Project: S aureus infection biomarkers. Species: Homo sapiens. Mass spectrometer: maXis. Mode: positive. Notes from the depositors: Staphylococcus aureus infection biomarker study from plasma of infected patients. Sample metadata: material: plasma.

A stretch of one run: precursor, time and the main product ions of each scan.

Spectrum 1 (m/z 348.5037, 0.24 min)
221.0181: 999
104.1066: 198
280.0925: 191
164.9186: 84
198.9729: 53
222.0222: 38

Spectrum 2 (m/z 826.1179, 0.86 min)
622.0289: 999
188.0695: 460
623.0341: 138
205.0968: 86
189.0726: 52

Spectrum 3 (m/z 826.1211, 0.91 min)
622.0289: 999
188.0698: 560
623.0316: 185
205.0949: 108
146.0595: 61
189.0724: 55
539.9952: 31

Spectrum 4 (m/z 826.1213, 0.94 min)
622.0302: 999
188.0710: 278
623.0324: 116
205.0948: 84
189.0704: 45
146.0613: 43
539.9918: 40
645.0096: 34
147.0656: 32

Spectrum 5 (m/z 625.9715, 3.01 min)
623.0313: 999
624.0339: 319
622.0380: 158
541.0085: 92
393.9739: 53
540.0218: 52
415.9759: 43
559.0272: 43
215.1401: 38
558.0182: 37
542.0072: 35
621.9681: 35
456.9872: 32
331.9578: 30

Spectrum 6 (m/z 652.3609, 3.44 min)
244.1651: 999
493.2040: 774
143.1161: 551
325.1864: 486
171.1098: 421
356.1431: 389
568.3445: 335
110.0697: 317
341.1796: 316
197.1302: 305
227.1042: 262
358.2076: 251
396.1491: 251
424.1489: 248
221.1019: 248
231.0972: 247
211.1445: 239
465.2044: 237
245.1681: 214
239.1109: 206
267.1069: 199
199.1025: 168
326.1877: 157
590.2527: 156
396.2363: 151
569.3436: 151
310.2113: 150
313.1876: 150
203.0966: 145
494.2172: 141
639.3910: 139
331.6678: 134
226.1561: 131
466.2176: 130
551.3163: 127
302.1321: 126

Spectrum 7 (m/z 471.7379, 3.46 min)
110.0707: 999
324.1443: 957
296.1494: 952
306.1201: 484
159.0903: 442
169.0731: 278
325.1449: 252
279.1278: 191
251.1251: 188
165.0768: 159
453.1893: 156
173.1329: 145
130.0636: 137
307.1242: 137
435.1764: 135
86.0951: 132
132.0982: 131
297.1534: 129
138.0643: 128
170.0585: 124
111.0732: 112
216.0995: 112
288.1097: 97
288.1353: 91
403.1617: 86
224.1196: 83
350.1085: 78
132.0838: 77
225.1030: 77
348.1344: 77
201.1235: 71
160.0867: 68
155.1195: 65
316.1414: 64
437.1852: 62
195.0908: 61

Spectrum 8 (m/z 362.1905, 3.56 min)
277.0906: 999
100.9732: 958
251.0807: 886
89.0599: 834

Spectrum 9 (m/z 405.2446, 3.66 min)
405.2453: 999
403.2289: 38
233.0756: 33
207.0574: 24
293.1279: 21
164.0239: 19
251.0796: 19
278.9218: 19
189.0428: 18
213.1042: 17
239.0476: 16
277.1558: 16
228.0228: 16
277.0154: 15
331.1636: 15
204.0157: 15

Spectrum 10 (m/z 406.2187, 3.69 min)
231.0511: 999
390.1302: 917
207.0568: 876
314.1346: 866
254.9461: 856
261.0962: 846
240.1085: 795
278.1095: 795
344.0492: 795

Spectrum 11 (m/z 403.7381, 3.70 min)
207.0513: 999
89.0597: 539
321.1217: 511
251.0788: 492
277.0832: 376
97.0812: 362
215.0563: 362

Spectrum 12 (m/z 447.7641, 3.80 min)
89.0617: 999
207.0527: 964
140.0642: 880
385.0477: 760
386.0677: 710
233.0703: 545
277.0992: 545
133.0823: 500
375.1952: 495
266.0332: 460
251.0807: 445
189.0677: 405
359.1624: 400

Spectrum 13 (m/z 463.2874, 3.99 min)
463.2864: 999
203.0695: 547
288.1558: 358
204.0735: 64
289.1650: 61
137.0557: 52
152.1046: 41
171.0423: 31
175.0795: 22
203.0232: 21
220.1271: 20
290.1721: 19

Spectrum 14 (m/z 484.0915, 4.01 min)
291.0318: 999
158.9770: 609
293.0339: 493
145.0658: 442
160.9737: 181
196.9901: 177
141.0146: 123
292.0360: 117
159.9800: 111
198.9870: 96
310.1353: 81
255.0536: 60
366.2188: 58
85.0211: 57
294.0236: 52
352.0120: 52
150.0093: 50

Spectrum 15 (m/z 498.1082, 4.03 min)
291.0332: 999
293.0299: 514
158.9749: 341
160.9725: 186
145.0639: 161
292.0376: 126
196.9902: 104
113.0230: 51
294.0359: 43
141.0174: 42
107.0483: 42
159.9787: 37

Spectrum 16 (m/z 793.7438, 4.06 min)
213.0873: 999
284.1227: 424
339.2002: 352
514.1763: 287
211.1450: 245
183.1481: 235
443.1385: 163
763.9274: 145
231.0583: 144
203.0653: 142
263.1401: 118
340.2068: 113
214.0909: 100
285.1295: 95
185.0911: 94
169.1317: 89
764.4264: 84
734.1975: 83
425.1324: 79
169.0948: 78
717.0568: 76
230.1142: 73
298.1749: 67
242.1450: 61
515.1810: 55
266.1158: 53
328.1160: 52
256.1320: 52
228.1721: 51
197.1270: 50
409.2222: 50
381.1726: 48
141.1028: 46
436.2593: 46
494.2696: 45
101.0713: 45

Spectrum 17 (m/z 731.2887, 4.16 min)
177.0325: 999
359.2042: 955
555.2569: 488
537.2410: 475
327.2313: 445
309.2219: 296
211.0188: 288
159.1183: 274
325.2149: 255
360.2061: 186
391.1805: 158
328.2269: 157
556.2612: 127
130.0498: 126
291.2139: 115
538.2537: 111
178.0350: 110
361.1979: 109
731.2909: 109
307.2115: 96
179.1090: 94
557.2523: 86
353.0667: 83
179.0371: 82
310.2198: 79
416.2130: 77
217.1221: 74
444.1994: 73
199.1123: 68
225.1292: 62
213.0068: 60
243.1396: 60
326.2239: 60
203.0451: 58
93.0643: 54
539.2479: 52

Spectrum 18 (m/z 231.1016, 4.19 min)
227.0912: 999
154.0598: 929
226.0849: 690
228.0916: 533
136.0496: 505
225.0779: 504
213.0759: 422
166.0964: 389
214.0810: 325
155.0643: 266
186.0668: 250
211.0550: 250
185.0889: 242
217.1192: 238
158.0685: 215
212.0659: 210
198.0627: 209
212.0834: 198
197.0768: 191
157.0744: 183
209.0665: 183
223.0793: 180
201.0781: 177
184.0696: 164
187.0687: 164
123.0578: 159
85.0776: 154
140.0463: 151

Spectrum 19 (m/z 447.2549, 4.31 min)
447.2541: 999
387.2295: 292
388.2307: 80
199.1190: 70
363.2401: 65
229.0680: 56
192.1509: 54

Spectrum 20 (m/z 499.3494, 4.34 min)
359.2021: 999
327.2312: 324
325.2150: 270
159.1162: 236
360.2061: 217
328.2330: 104
326.2164: 94
480.2197: 93
161.1320: 91
227.1787: 83
145.1011: 80
309.2224: 75
229.1966: 72
245.1519: 71
179.1071: 69
275.1077: 66
160.1184: 66
361.2005: 59
205.1230: 55
277.1206: 55
217.1216: 54
213.1623: 52
155.0877: 50
183.1153: 47
257.1558: 47
243.1428: 46
193.1041: 45
259.1725: 44
119.0851: 43
291.2077: 43
265.1913: 39
121.0991: 38
153.9982: 38
173.1346: 37
165.0883: 36
267.2125: 35

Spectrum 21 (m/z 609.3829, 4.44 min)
609.3828: 999
180.0997: 370
303.1679: 116
358.1813: 70
304.1728: 56
317.1617: 50
301.1492: 47
357.1803: 44
124.0741: 41
181.1054: 40
474.2616: 34
607.3684: 32
420.0454: 29

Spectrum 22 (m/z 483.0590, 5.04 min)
247.0064: 999
261.0227: 968
212.0384: 964
249.0042: 702
226.0532: 477
263.0172: 446
248.0106: 354
289.0187: 210
214.0340: 184
141.0183: 145
290.0198: 103
115.0557: 103
213.0407: 99
228.0461: 95
250.0042: 81
291.0115: 65
227.0519: 64
113.0236: 63
161.0565: 63
309.0258: 63
274.0030: 60
307.0401: 56
264.0282: 50
191.0879: 48
262.0233: 46
254.0520: 45
182.9738: 42
225.0406: 40
135.0511: 40
260.9711: 38
123.0027: 37
173.9556: 36
133.0856: 36

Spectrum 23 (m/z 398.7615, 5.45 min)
337.2054: 999
338.2082: 583
184.0743: 458
319.2027: 370
339.2173: 277
331.2074: 225
161.0986: 210
355.2128: 205
200.9948: 199

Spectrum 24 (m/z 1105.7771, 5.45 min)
416.2133: 999
248.1230: 518
136.0746: 492
120.0797: 458
440.2112: 323
417.2133: 290
147.0761: 272
129.1022: 246
216.0961: 245
270.1441: 244
398.2006: 218
169.0964: 187
684.3346: 167
702.3508: 163
283.1400: 148
223.1060: 134
234.1181: 128
311.1703: 128
422.2120: 123
311.1397: 122
418.2211: 118
288.1567: 114
399.1936: 113
497.2762: 113
815.4268: 110
544.2657: 103
230.1108: 98
229.1198: 93
645.3115: 93
213.0842: 92
439.1991: 91
173.1253: 89
383.1885: 87
130.0461: 85
262.1213: 85
171.1083: 79

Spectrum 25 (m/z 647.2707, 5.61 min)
299.1378: 999
300.1389: 186
441.1639: 174
647.2673: 153
229.1015: 96
645.2855: 92
190.0874: 91
443.1828: 86
327.1397: 70
301.1432: 59
645.0003: 58
321.1363: 57
313.1520: 54
164.0916: 54
217.0998: 52
644.0086: 52
413.1831: 51
315.1321: 48
153.1129: 48
188.0635: 47
120.0794: 46
273.1246: 46
298.9128: 46
183.1096: 44
355.1668: 44
281.1204: 43
254.1057: 42
328.1231: 42
444.1965: 42

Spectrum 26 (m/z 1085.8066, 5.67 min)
288.1553: 999
416.2145: 882
136.0746: 663
120.0790: 537
440.2093: 455
169.0969: 309
270.1466: 282
129.1017: 257
248.1213: 245
398.2016: 204
417.2144: 197
216.0960: 185
269.1280: 152
212.1029: 151
289.1584: 137
147.0750: 133
379.1613: 127
375.2028: 123
141.1048: 122
243.1349: 122
223.1072: 116
229.1188: 114
283.1413: 111
383.1853: 111
400.2239: 110
365.1805: 109
574.2780: 109
234.1241: 108
312.1482: 106
544.2751: 106
86.0966: 105
556.2864: 101
376.1870: 95
311.1449: 93
739.3609: 91
173.0899: 90

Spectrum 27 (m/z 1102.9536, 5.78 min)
416.2119: 999
248.1230: 565
120.0798: 438
147.0760: 317
136.0750: 276
230.1127: 220
398.2043: 210
169.0976: 195
440.2022: 191
129.1006: 157
417.2162: 151
251.0981: 138
216.0996: 137
130.0486: 124
270.1423: 111
269.1220: 101
815.4356: 96
441.2184: 90
511.2464: 81
702.3339: 81
377.1925: 80
439.1961: 77
376.1868: 71
427.2238: 69
292.1225: 69
311.1385: 66
383.2011: 66
359.1768: 65
102.0555: 64
645.3209: 64
240.1329: 62
399.1972: 61
497.2388: 61
780.5645: 58
859.3304: 58
283.1478: 57

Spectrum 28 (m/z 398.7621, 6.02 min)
337.2048: 999
319.1937: 336
163.0173: 166
184.0714: 141
338.2077: 110
355.2122: 101
320.2020: 92
221.0417: 89
86.0971: 83
151.0369: 64
124.9850: 57
181.0271: 52
122.0337: 51
322.2623: 49
125.0013: 47
87.1027: 45
250.8850: 45

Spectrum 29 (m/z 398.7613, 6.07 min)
337.2028: 999
319.1969: 374
163.0147: 340
338.2104: 243
184.0730: 184
331.2088: 175
313.2055: 156
320.1936: 119
172.9492: 82
179.0258: 80
136.9997: 73
335.1459: 71
336.2107: 62
360.2257: 58
164.0667: 57
216.9814: 54
165.0531: 52
181.0255: 50
227.0929: 48
84.9515: 48
355.2062: 48

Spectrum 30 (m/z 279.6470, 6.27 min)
184.0744: 999
124.9983: 378
216.9750: 362
190.9628: 206
240.0998: 201
104.1051: 163
136.9318: 144
172.9501: 134
154.9406: 125
180.9537: 121
118.9207: 106
131.0004: 106
257.1021: 94
98.9851: 82
198.9631: 82
153.0205: 71
86.0932: 67
162.9475: 65
135.9202: 59
239.9931: 58
149.0083: 56
125.9998: 55
181.0274: 53
210.9665: 52
188.9260: 49
146.9943: 47
110.9699: 46
258.0405: 44
226.9460: 42
132.9960: 41
201.0391: 41
112.9890: 41
214.9734: 41
138.9898: 40
165.0122: 39
179.0398: 38

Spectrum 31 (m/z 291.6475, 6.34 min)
184.0723: 999
216.9787: 678
104.1069: 473
190.9634: 307
198.9676: 290
172.9513: 231
112.9910: 193
162.9474: 191
180.9562: 178
124.9971: 173
136.9308: 170
154.9420: 146
228.9810: 130
105.0713: 125
105.1082: 98
149.0125: 84
210.9646: 79
91.0544: 78
98.9827: 73
131.0007: 70
192.9560: 69
258.0264: 57
86.0936: 48
274.9790: 47
118.9159: 47
276.9855: 47
102.0932: 45
240.0969: 44
214.9610: 40
196.9557: 40
135.9191: 37
212.9805: 37
186.0783: 36
208.9798: 34
220.9773: 33
183.0155: 33

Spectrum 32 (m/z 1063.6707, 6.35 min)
520.3423: 999
544.3423: 931
184.0730: 469
545.3458: 266
521.3458: 254
104.1064: 223
542.3254: 75
502.3310: 54
546.3486: 50
526.3317: 48
522.3476: 45
483.2506: 33

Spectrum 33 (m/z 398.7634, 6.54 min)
337.2061: 999
319.1957: 319
163.0151: 244
338.2055: 177
124.9996: 166
331.2188: 151
184.0720: 135
355.2160: 101
320.2017: 94
313.2055: 76
86.0954: 59
283.2639: 59
360.2193: 56
339.2115: 48
95.0852: 36
180.9609: 36
296.2829: 36
332.2197: 35
295.1965: 33

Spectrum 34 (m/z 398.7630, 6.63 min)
337.2060: 999
319.1975: 359
163.0165: 201
338.2108: 195
184.0743: 132
313.2074: 126
331.2193: 114
216.9796: 99
125.0012: 95
355.2177: 88
86.0966: 77
320.1965: 76
339.2258: 55
198.9769: 48
240.0323: 40
181.0228: 32
332.2136: 32

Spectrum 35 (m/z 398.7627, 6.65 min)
337.2051: 999
319.1941: 408
163.0159: 227
338.2083: 209
124.9994: 142
184.0738: 123
331.2198: 117
86.0971: 88
320.1903: 79
313.2082: 74
355.2156: 64
162.9477: 61
339.2077: 60
181.0253: 57
198.9696: 50
360.2037: 43
295.1949: 43
264.2711: 41
190.9622: 39
321.2084: 39
199.0689: 34
98.9828: 34
166.0613: 32

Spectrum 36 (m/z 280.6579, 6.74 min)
184.0748: 999
104.1069: 471
190.9656: 358
216.9798: 295
112.9933: 261
198.9684: 244
228.9798: 208
162.9486: 206
136.9324: 190
172.9553: 186
154.9406: 141
131.0014: 137
124.9990: 124
149.0139: 98
180.9610: 88
258.0457: 80
163.0173: 78
86.0984: 74
192.9532: 62
210.9682: 61
118.9189: 52
167.0370: 50
224.1098: 45
205.9486: 43
139.0273: 42
105.1132: 41
219.0615: 39
246.9949: 39
120.9386: 36
98.9825: 36
166.0670: 35
259.0402: 33
136.9975: 32
185.0758: 31

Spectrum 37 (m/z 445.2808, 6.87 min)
221.0449: 999
195.0677: 780
337.2064: 735
179.0343: 668
223.0612: 588
149.0604: 490
193.0499: 376
151.0771: 341
167.0682: 302
151.0386: 261
169.0489: 237
121.0635: 203
196.0723: 183
169.0827: 182
141.0546: 176
180.0387: 166
241.0697: 152
137.0579: 148
123.0779: 147
239.0516: 145
139.0770: 144
222.0459: 144
211.0596: 138
197.0816: 137
338.2124: 137
331.2198: 128
163.0204: 124
165.0554: 118
319.1917: 109
216.9767: 108
147.0455: 91
213.0742: 91
115.0390: 82
179.0746: 80
169.0215: 76
155.0615: 72

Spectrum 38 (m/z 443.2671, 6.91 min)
179.0338: 999
221.0448: 867
337.2086: 223
151.0397: 209
195.0646: 171
193.0510: 139
149.0596: 133
151.0755: 130
165.0556: 103
319.1963: 101
141.0534: 99
338.2166: 81
180.0369: 80
223.0598: 76
167.0692: 65
211.0614: 65
239.0520: 62
169.0486: 60
222.0479: 60
152.0399: 53
121.0652: 46
221.0095: 46
180.9559: 43
181.0392: 43
123.0451: 34
313.2138: 34
194.0542: 33
147.0449: 31
163.0130: 31
196.0726: 31
355.2183: 30
360.2172: 30

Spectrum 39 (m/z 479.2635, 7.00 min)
479.2601: 999
184.0750: 152
405.1933: 73
124.9942: 50
423.2029: 49
461.3096: 49
337.2086: 47
477.2909: 46
163.0173: 44
86.0937: 42
137.0545: 42
243.9573: 40

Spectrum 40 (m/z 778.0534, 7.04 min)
146.9829: 999
597.4878: 929
721.4821: 700
575.5063: 596
184.0739: 430
502.3271: 236
598.4943: 235
478.3321: 184
722.4850: 152
576.5070: 96
465.2415: 69
503.3418: 55
239.2298: 55
599.4984: 52
163.0161: 51
133.0890: 51
86.0937: 47
479.3354: 43
89.0595: 40
263.2374: 38
524.3143: 35
129.0900: 34
185.0760: 33
177.1104: 32
147.0498: 30
502.2769: 30
123.1191: 30
